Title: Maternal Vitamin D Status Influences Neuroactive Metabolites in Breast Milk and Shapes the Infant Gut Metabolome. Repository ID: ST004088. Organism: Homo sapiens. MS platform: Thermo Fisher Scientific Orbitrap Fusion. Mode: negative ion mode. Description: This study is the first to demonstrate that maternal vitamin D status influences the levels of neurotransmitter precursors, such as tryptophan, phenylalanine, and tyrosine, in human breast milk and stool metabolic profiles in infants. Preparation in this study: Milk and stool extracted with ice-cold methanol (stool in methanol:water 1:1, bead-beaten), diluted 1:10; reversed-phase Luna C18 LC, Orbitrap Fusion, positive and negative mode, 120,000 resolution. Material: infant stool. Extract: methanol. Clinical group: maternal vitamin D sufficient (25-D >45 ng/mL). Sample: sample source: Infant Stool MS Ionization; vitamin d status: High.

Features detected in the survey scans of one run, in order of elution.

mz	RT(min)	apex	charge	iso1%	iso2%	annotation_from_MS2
131.071	17.96	1.5e5	-	-	-	C6H11O3-
168.989	17.99	6.7e5	-	-	-
129.056	18.05	1.4e5	-	-	-
453.232	18.10	2.2e6	-	-	-
465.322	18.10	1.5e5	1	31	-
316.249	18.12	2.7e5	1	20	2
497.348	18.13	2.0e5	1	31	6
475.268	18.19	1.7e5	1	26	5
243.160	18.20	2.0e5	1	14	-
453.285	18.23	1.7e7	1	28	5	C25H41O7-
407.280	18.23	6.4e6	1	26	4
443.257	18.25	2.6e5	-	-	-
405.265	18.29	2.0e6	1	26	-	C24H37O5-
451.271	18.29	3.6e6	1	28	-	C25H39O7-
470.230	18.41	2.3e5	-	-	-
453.232	18.44	2.4e6	1	27	4
469.226	18.44	8.6e5	-	-	-
498.352	18.53	1.4e5	-	-	-
497.348	18.55	4.3e5	-	-	-
495.333	18.58	2.6e5	1	30	-
591.318	18.66	5.5e5	-	-	-
116.928	18.67	3.2e5	-	-	-
592.322	18.69	2.1e5	1	21	4
235.926	18.79	4.4e5	1	5	-
116.928	18.85	3.3e5	-	-	-
465.322	19.02	2.8e5	1	29	-
467.211	19.03	2.0e5	1	27	5
293.176	19.07	1.9e5	1	21	2
554.348	19.07	3.9e5	-	-	-
555.352	19.10	1.4e5	-	-	-
443.174	19.11	1.4e5	-	-	-
415.317	19.22	1.4e5	1	25	5
168.989	19.27	7.6e5	-	-	-
435.275	19.29	1.8e5	1	26	4	C25H39O6-
385.169	19.45	2.4e5	-	-	-
116.928	19.47	3.6e5	-	-	-
480.214	19.50	1.7e5	1	29	5
469.226	19.51	1.3e6	1	26	4
374.244	19.62	3.9e5	1	21	2
420.250	19.63	2.7e6	1	24	3	C22H34N3O5-
